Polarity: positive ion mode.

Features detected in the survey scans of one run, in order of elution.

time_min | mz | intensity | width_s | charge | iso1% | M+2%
4.05 | 756.551 | 3.4e3 | 4 | - | - | -
4.05 | 739.201 | 2.9e3 | 2 | 2 | 88 | -
4.05 | 594.582 | 2.8e3 | 2 | - | - | -
4.05 | 256.954 | 2.7e3 | 15 | - | - | -
4.05 | 590.771 | 2.7e3 | 1 | - | - | -
4.05 | 977.945 | 2.7e3 | 2 | 3 | 126 | -
4.05 | 595.571 | 2.6e3 | 2 | - | - | -
4.05 | 836.075 | 2.5e3 | 3 | - | - | -
4.05 | 596.163 | 2.5e3 | 2 | - | - | -
4.05 | 581.969 | 2.3e3 | 1 | - | - | -
4.05 | 596.365 | 2.0e3 | 2 | - | - | -
4.05 | 603.182 | 7.9e3 | 2 | - | - | -
4.05 | 748.968 | 5.5e3 | 2 | 2 | 77 | -
4.05 | 594.970 | 4.7e3 | 2 | - | - | -
4.05 | 739.451 | 3.7e3 | 3 | 2 | 54 | -
4.05 | 737.960 | 3.6e3 | 3 | 2 | 127 | -
4.05 | 788.614 | 3.2e3 | 14 | - | - | -
4.05 | 604.376 | 2.9e3 | 2 | - | - | -
4.05 | 750.207 | 2.8e3 | 2 | 2 | 110 | -
4.05 | 599.578 | 2.6e3 | 2 | - | - | -
4.06 | 602.983 | 1.0e4 | 2 | - | - | -
4.06 | 611.989 | 8.6e3 | 2 | - | - | -
4.06 | 603.975 | 7.0e3 | 2 | - | - | -
4.06 | 749.217 | 6.0e3 | 3 | 2 | 61 | -
4.06 | 602.782 | 5.8e3 | 2 | - | - | -
4.06 | 603.774 | 4.9e3 | 3 | 1 | 54 | -
4.06 | 603.384 | 4.5e3 | 2 | - | - | -
4.06 | 604.969 | 3.0e3 | 2 | - | - | -
4.06 | 612.391 | 2.1e3 | 2 | - | - | -
4.06 | 611.790 | 1.0e4 | 2 | - | - | -
4.06 | 760.225 | 7.1e3 | 3 | - | - | -
4.06 | 612.577 | 6.7e3 | 2 | - | - | -
4.06 | 611.588 | 6.7e3 | 2 | - | - | -
4.06 | 612.982 | 5.9e3 | 2 | - | - | -
4.06 | 761.461 | 5.2e3 | 3 | 1 | 29 | -
4.06 | 612.190 | 4.7e3 | 2 | - | - | -
4.06 | 992.610 | 4.3e3 | 3 | 3 | 99 | -
4.06 | 759.976 | 4.0e3 | 3 | - | - | -
4.06 | 761.715 | 3.9e3 | 2 | - | - | -
4.06 | 613.181 | 3.7e3 | 2 | - | - | -
4.06 | 758.565 | 3.4e3 | 2 | - | - | -
4.07 | 620.794 | 9.5e3 | 2 | - | - | -
4.07 | 621.584 | 9.3e3 | 2 | - | - | -
4.07 | 612.778 | 7.4e3 | 2 | 1 | 52 | -
4.07 | 620.390 | 7.1e3 | 2 | - | - | -
4.07 | 621.386 | 7.1e3 | 3 | - | - | -
4.07 | 771.232 | 6.8e3 | 2 | 2 | 50 | -
4.07 | 620.992 | 6.1e3 | 2 | - | - | -
4.07 | 770.980 | 4.1e3 | 2 | 2 | 140 | -
4.07 | 772.221 | 3.4e3 | 2 | 2 | 108 | -
4.07 | 622.779 | 3.2e3 | 2 | - | - | -
4.07 | 282.903 | 3.1e3 | 5 | - | - | -
4.07 | 721.484 | 2.8e3 | 4 | - | - | -
4.07 | 608.382 | 2.7e3 | 2 | - | - | -
4.07 | 617.389 | 2.3e3 | 1 | - | - | -
4.07 | 630.388 | 1.0e4 | 3 | 1 | 40 | -
4.07 | 782.240 | 7.7e3 | 2 | - | - | -
4.07 | 630.589 | 7.3e3 | 3 | - | - | -
4.07 | 629.197 | 7.1e3 | 3 | - | - | -
4.07 | 630.190 | 7.0e3 | 3 | - | - | -
4.07 | 621.786 | 6.9e3 | 2 | - | - | -
4.07 | 630.790 | 5.1e3 | 2 | - | - | -
4.07 | 781.986 | 4.3e3 | 2 | - | - | -
4.07 | 794.478 | 4.1e3 | 4 | - | - | -
4.07 | 772.478 | 4.0e3 | 2 | - | - | -
4.07 | 625.992 | 3.5e3 | 2 | - | - | -
4.07 | 631.180 | 3.3e3 | 2 | - | - | -
4.07 | 622.382 | 2.9e3 | 2 | - | - | -
4.07 | 783.978 | 2.3e3 | 2 | - | - | -
4.08 | 629.398 | 1.2e4 | 2 | - | - | -
4.08 | 629.599 | 1.2e4 | 2 | - | - | -
4.08 | 629.801 | 6.3e3 | 2 | - | - | -
4.08 | 631.584 | 3.6e3 | 2 | - | - | -
4.08 | 793.745 | 3.5e3 | 1 | - | - | -
4.08 | 634.797 | 2.9e3 | 2 | - | - | -
4.08 | 621.194 | 2.6e3 | 2 | - | - | -
4.08 | 626.195 | 2.6e3 | 2 | - | - | -
4.08 | 629.999 | 2.5e3 | 2 | - | - | -
4.08 | 528.164 | 2.4e3 | 2 | 3 | 106 | -
4.08 | 638.406 | 1.1e4 | 2 | - | - | -
4.08 | 639.195 | 9.8e3 | 2 | 1 | 46 | -
4.08 | 638.004 | 7.9e3 | 2 | - | - | -
4.08 | 793.247 | 7.9e3 | 2 | - | - | -
4.08 | 639.395 | 7.5e3 | 3 | 1 | 48 | -
4.08 | 638.995 | 6.5e3 | 2 | 1 | 46 | -
4.08 | 638.604 | 6.2e3 | 2 | - | - | -
4.08 | 639.597 | 4.4e3 | 2 | - | - | -
4.08 | 535.668 | 4.4e3 | 2 | - | - | -
4.08 | 534.844 | 3.5e3 | 2 | - | - | -
4.08 | 782.736 | 3.3e3 | 3 | 2 | 96 | -
4.08 | 535.011 | 3.2e3 | 2 | - | - | -
4.08 | 634.999 | 3.1e3 | 2 | - | - | -
4.08 | 535.500 | 3.0e3 | 2 | 3 | 112 | -
4.08 | 638.805 | 2.8e3 | 1 | - | - | -
4.09 | 647.211 | 1.2e4 | 2 | - | - | -
4.09 | 648.001 | 1.1e4 | 2 | - | - | -
4.09 | 646.809 | 8.2e3 | 2 | - | - | -
4.09 | 804.252 | 8.1e3 | 2 | 2 | 69 | -
4.09 | 648.201 | 8.0e3 | 2 | 1 | 40 | -
4.09 | 804.507 | 8.0e3 | 2 | - | - | -
4.09 | 647.799 | 7.6e3 | 2 | - | - | -
4.09 | 647.410 | 6.6e3 | 2 | - | - | -
4.09 | 805.493 | 6.4e3 | 3 | - | - | -
4.09 | 543.005 | 5.6e3 | 2 | 1 | 53 | -
4.09 | 648.996 | 4.7e3 | 2 | - | - | -
4.09 | 542.181 | 4.6e3 | 2 | - | - | -
4.09 | 648.400 | 4.6e3 | 2 | - | - | -
4.09 | 804.751 | 4.5e3 | 2 | - | - | -
4.09 | 794.233 | 4.1e3 | 2 | 2 | 95 | -
4.09 | 792.992 | 4.1e3 | 2 | 2 | 152 | -
4.09 | 648.792 | 3.6e3 | 1 | - | - | -
4.09 | 643.603 | 3.4e3 | 2 | - | - | -
4.09 | 647.609 | 3.3e3 | 2 | - | - | -
4.09 | 542.016 | 2.8e3 | 2 | 3 | 127 | -
4.09 | 643.808 | 2.7e3 | 2 | - | - | -
4.09 | 532.006 | 2.6e3 | 2 | - | - | -
4.09 | 830.600 | 2.6e3 | 3 | - | - | -
4.09 | 543.671 | 2.4e3 | 1 | 3 | 126 | -
4.09 | 655.816 | 1.3e4 | 2 | - | - | -
4.09 | 656.017 | 1.2e4 | 2 | - | - | -
4.09 | 657.004 | 1.1e4 | 2 | 1 | 36 | -
4.09 | 656.805 | 9.8e3 | 2 | 1 | 52 | -
4.09 | 805.243 | 9.5e3 | 3 | 2 | 67 | -
4.09 | 815.258 | 7.9e3 | 2 | 2 | 54 | -
4.09 | 656.606 | 7.7e3 | 2 | 1 | 44 | -
4.09 | 656.216 | 7.1e3 | 2 | - | - | -
4.09 | 655.615 | 6.7e3 | 2 | - | - | -
4.09 | 550.344 | 6.4e3 | 2 | 3 | 58 | -
4.09 | 549.686 | 5.6e3 | 2 | - | - | -
4.09 | 549.520 | 5.1e3 | 3 | - | - | -
4.09 | 550.177 | 5.1e3 | 3 | 3 | 130 | -
4.09 | 551.172 | 4.6e3 | 2 | - | - | -
4.09 | 657.208 | 4.5e3 | 2 | - | - | -
4.09 | 542.839 | 4.2e3 | 2 | 3 | 121 | -
4.09 | 549.350 | 3.1e3 | 2 | - | - | -
4.09 | 657.408 | 2.5e3 | 1 | - | - | -
4.09 | 540.334 | 2.1e3 | 1 | - | - | -
4.10 | 557.681 | 8.4e3 | 3 | - | - | -
4.10 | 664.419 | 7.8e3 | 3 | - | - | -
4.10 | 665.022 | 7.3e3 | 2 | - | - | -
4.10 | 830.439 | 5.7e3 | 3 | - | - | -
4.10 | 557.518 | 5.4e3 | 2 | 3 | 142 | -
4.10 | 815.009 | 4.3e3 | 2 | 2 | 155 | -
4.10 | 827.756 | 4.1e3 | 2 | - | - | -
4.10 | 661.210 | 3.8e3 | 1 | - | - | -
4.10 | 816.247 | 3.6e3 | 2 | 2 | 129 | -
4.10 | 656.415 | 3.4e3 | 2 | - | - | -
4.10 | 652.407 | 3.4e3 | 2 | - | - | -
4.10 | 661.416 | 3.3e3 | 2 | - | - | -
4.10 | 554.018 | 3.1e3 | 2 | - | - | -
4.10 | 554.184 | 3.0e3 | 2 | - | - | -
4.10 | 546.680 | 3.0e3 | 2 | - | - | -
4.10 | 558.339 | 2.9e3 | 1 | 3 | 137 | -
4.10 | 652.613 | 2.7e3 | 2 | - | - | -
4.10 | 554.842 | 2.7e3 | 1 | - | - | -
4.10 | 551.004 | 2.6e3 | 2 | 3 | 100 | -
4.10 | 546.847 | 2.5e3 | 1 | - | - | -
4.10 | 664.620 | 1.3e4 | 2 | - | - | -
4.10 | 665.612 | 1.2e4 | 2 | - | - | -
4.10 | 664.820 | 1.2e4 | 2 | - | - | -
4.10 | 665.810 | 9.5e3 | 2 | 1 | 53 | -
4.10 | 837.269 | 8.2e3 | 3 | 2 | 64 | -
4.10 | 665.410 | 7.8e3 | 2 | 1 | 43 | -
4.10 | 826.263 | 7.7e3 | 2 | 2 | 58 | -
4.10 | 556.855 | 6.6e3 | 3 | 3 | 67 | -
4.10 | 666.012 | 5.1e3 | 2 | - | - | -
4.10 | 838.765 | 4.7e3 | 2 | - | - | -
4.10 | 556.690 | 4.7e3 | 2 | 3 | 134 | -
4.10 | 666.604 | 4.6e3 | 2 | - | - | -
4.10 | 826.013 | 4.4e3 | 2 | 2 | 136 | -
4.10 | 558.015 | 4.2e3 | 2 | 2 | 102 | -
4.10 | 665.221 | 3.9e3 | 2 | - | - | -
4.10 | 555.012 | 2.6e3 | 1 | - | - | -
4.11 | 673.627 | 1.3e4 | 3 | - | - | -
4.11 | 674.415 | 1.0e4 | 2 | 1 | 48 | -
4.11 | 674.618 | 9.4e3 | 2 | - | - | -
4.11 | 565.020 | 9.2e3 | 2 | 3 | 53 | -
4.11 | 564.193 | 8.2e3 | 3 | 3 | 74 | -
4.11 | 673.225 | 8.1e3 | 2 | - | - | -
4.11 | 682.630 | 7.4e3 | 2 | - | - | -
4.11 | 848.279 | 7.3e3 | 2 | 2 | 79 | -
4.11 | 564.851 | 6.6e3 | 2 | 3 | 136 | -
4.11 | 673.829 | 6.5e3 | 3 | - | - | -
4.11 | 674.215 | 6.1e3 | 2 | 1 | 60 | -
4.11 | 571.364 | 5.9e3 | 2 | 3 | 167 | -
4.11 | 674.818 | 5.8e3 | 2 | - | - | -
4.11 | 564.031 | 5.3e3 | 2 | 3 | 135 | -
4.11 | 683.621 | 5.1e3 | 2 | - | - | -
4.11 | 675.612 | 4.6e3 | 2 | - | - | -
4.11 | 838.513 | 4.5e3 | 2 | - | - | -
4.11 | 565.846 | 4.4e3 | 2 | 3 | 75 | -
4.11 | 837.019 | 4.2e3 | 3 | 2 | 159 | -
4.11 | 565.680 | 4.1e3 | 2 | 3 | 129 | -
4.11 | 674.027 | 3.7e3 | 2 | - | - | -
4.11 | 562.180 | 3.6e3 | 2 | - | - | -
4.11 | 561.528 | 3.5e3 | 2 | - | - | -
4.11 | 569.030 | 3.5e3 | 2 | - | - | -
4.11 | 670.017 | 3.5e3 | 2 | - | - | -
4.11 | 670.221 | 2.8e3 | 2 | - | - | -
4.11 | 568.532 | 2.5e3 | 1 | 3 | 137 | -
